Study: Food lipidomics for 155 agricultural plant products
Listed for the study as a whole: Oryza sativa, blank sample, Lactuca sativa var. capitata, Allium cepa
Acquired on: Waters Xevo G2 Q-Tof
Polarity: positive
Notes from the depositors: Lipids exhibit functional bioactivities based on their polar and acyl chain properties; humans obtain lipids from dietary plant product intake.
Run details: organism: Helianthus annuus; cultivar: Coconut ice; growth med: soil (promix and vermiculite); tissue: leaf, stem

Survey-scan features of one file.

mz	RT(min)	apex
199.109	0.36	1.1e3
775.300	0.36	1.0e3
197.134	0.36	1.0e3
771.341	0.36	9.8e2
185.099	0.36	9.0e2
409.182	0.36	7.5e2
319.228	0.36	6.4e2
189.128	0.36	5.3e2
362.240	0.36	4.4e2
137.098	0.36	3.9e2
439.318	0.40	1.3e3
147.117	0.40	8.9e2
299.196	0.40	8.1e2
217.120	0.40	7.8e2
191.141	0.40	7.2e2
229.160	0.40	7.0e2
177.127	0.40	6.9e2
201.126	0.40	5.4e2
211.145	0.42	1.3e3
131.085	0.42	7.9e2
165.128	0.42	5.6e2
403.168	0.42	4.9e2
160.122	0.42	4.5e2
179.106	0.42	3.5e2
175.075	0.44	1.0e3
161.096	0.44	7.4e2
143.084	0.44	5.8e2
171.081	0.44	5.6e2
229.193	0.44	5.5e2
173.128	0.44	5.2e2
155.083	0.44	5.1e2
755.409	0.44	4.5e2
119.083	0.44	4.4e2
285.179	0.44	3.9e2
189.094	0.46	1.2e3
133.100	0.46	1.0e3
233.151	0.46	1.0e3
266.174	0.46	7.6e2
284.159	0.46	6.6e2
367.080	0.46	4.4e2
251.168	0.46	3.8e2
317.209	0.46	3.7e2
163.077	0.47	1.1e3
181.122	0.47	7.8e2
149.133	0.47	6.4e2
273.215	0.47	3.9e2
788.356	0.47	3.6e2
155.972	0.47	3.5e2
327.224	0.47	3.1e2
772.368	0.49	1.3e3
187.113	0.49	8.2e2
135.117	0.49	7.7e2
190.960	0.49	4.9e2
146.109	0.49	3.7e2
182.091	0.49	3.4e2
287.105	0.49	3.3e2
381.262	0.49	3.1e2
157.103	0.51	8.6e2
777.306	0.51	8.2e2
211.149	0.51	6.6e2
179.071	0.51	5.8e2
239.179	0.51	4.8e2
159.080	0.51	4.7e2
135.080	0.51	4.5e2
121.100	0.51	4.5e2
327.233	0.51	4.4e2
489.158	0.51	3.2e2
204.142	0.52	4.7e2
719.321	0.52	4.4e2
280.189	0.52	3.5e2
268.183	0.53	7.7e2
183.120	0.53	6.6e2
121.102	0.53	3.6e2
297.169	0.54	8.8e2
245.120	0.54	8.2e2
487.161	0.54	5.3e2
719.299	0.54	4.6e2
347.195	0.54	4.4e2
188.960	0.54	4.4e2
149.024	0.54	3.5e2
345.242	0.55	1.0e3
345.170	0.55	3.7e2
361.231	0.55	3.3e2
221.152	0.55	3.2e2
404.241	0.56	7.4e2
149.931	0.56	6.0e2
774.384	0.56	5.4e2
283.207	0.56	5.6e2
443.183	0.56	3.4e2
171.149	0.56	3.2e2
249.206	0.57	1.1e3
487.154	0.57	8.8e2
363.252	0.57	8.2e2
773.348	0.57	7.6e2
346.241	0.57	3.1e2
227.112	0.58	3.3e2
146.981	0.58	3.2e2
301.110	0.58	7.7e2
774.369	0.58	7.4e2
257.219	0.58	5.6e2
211.153	0.58	3.2e2
249.200	0.58	7.5e2
297.175	0.58	5.5e2
149.927	0.58	5.5e2
737.297	0.58	4.1e2
201.162	0.59	6.5e2
412.311	0.59	5.6e2
440.335	0.59	5.3e2
276.205	0.59	5.1e2
149.020	0.59	4.8e2
177.165	0.59	4.4e2
775.385	0.59	3.4e2
109.104	0.59	3.1e2
363.238	0.60	3.6e2
221.190	0.60	3.6e2
145.099	0.60	3.4e2
773.358	0.60	1.3e3
149.931	0.60	6.3e2
489.171	0.60	5.8e2
404.255	0.60	4.0e2
204.136	0.61	3.5e2
190.957	0.61	6.3e2
777.302	0.61	7.4e2
301.214	0.61	7.4e2
363.258	0.61	4.6e2
155.975	0.61	4.5e2
109.098	0.61	3.6e2
144.984	0.62	6.3e2
283.204	0.62	6.2e2
404.243	0.62	4.6e2
171.151	0.62	3.9e2
719.301	0.62	6.6e2
118.086	0.62	5.6e2
276.213	0.63	3.6e2
227.174	0.63	3.3e2
361.240	0.63	3.1e2
297.165	0.63	5.9e2
270.211	0.64	4.3e2
188.958	0.64	6.1e2
278.218	0.64	3.2e2
146.980	0.64	4.3e2
359.117	0.64	4.1e2
221.189	0.65	4.6e2
297.170	0.65	4.0e2
225.197	0.66	6.7e2
774.384	0.66	5.5e2
214.151	0.66	3.1e2
301.219	0.67	7.6e2
149.929	0.67	6.2e2
185.115	0.67	3.5e2
267.182	0.68	1.4e3
268.191	0.68	1.0e3
171.145	0.68	3.7e2
170.128	0.68	5.4e2
347.188	0.69	3.3e2
213.149	0.69	1.3e3
269.227	0.69	7.8e2
149.934	0.69	5.1e2
144.981	0.70	8.3e2
431.163	0.70	3.2e2
288.238	0.70	3.8e2
187.149	0.70	3.2e2
225.196	0.71	6.4e2
229.123	0.71	3.8e2
288.289	0.71	1.2e3
345.239	0.71	6.5e2
429.163	0.71	3.1e2
161.132	0.72	4.0e2
225.192	0.72	6.3e2
343.216	0.72	4.7e2
197.001	0.73	3.9e2
149.930	0.73	8.8e2
118.090	0.73	3.5e2
347.193	0.73	3.4e2
213.150	0.75	1.0e3
146.981	0.75	4.5e2
343.223	0.75	4.4e2
181.115	0.76	7.0e2
190.957	0.76	5.3e2
219.152	0.76	5.0e2
247.125	0.76	3.9e2
146.978	0.77	5.6e2
197.001	0.77	5.2e2
287.237	0.78	1.2e3
185.107	0.78	3.8e2
144.985	0.78	9.0e2
149.025	0.79	4.4e2
202.122	0.79	4.2e2
147.933	0.79	9.1e2
149.933	0.79	6.9e2
190.954	0.79	6.1e2
184.100	0.79	3.8e2
185.113	0.80	3.6e2
144.982	0.82	7.2e2
118.082	0.82	4.4e2
257.159	0.82	3.2e2
146.981	0.84	4.5e2
191.173	0.84	4.5e2
188.958	0.85	5.6e2
190.957	0.85	7.1e2
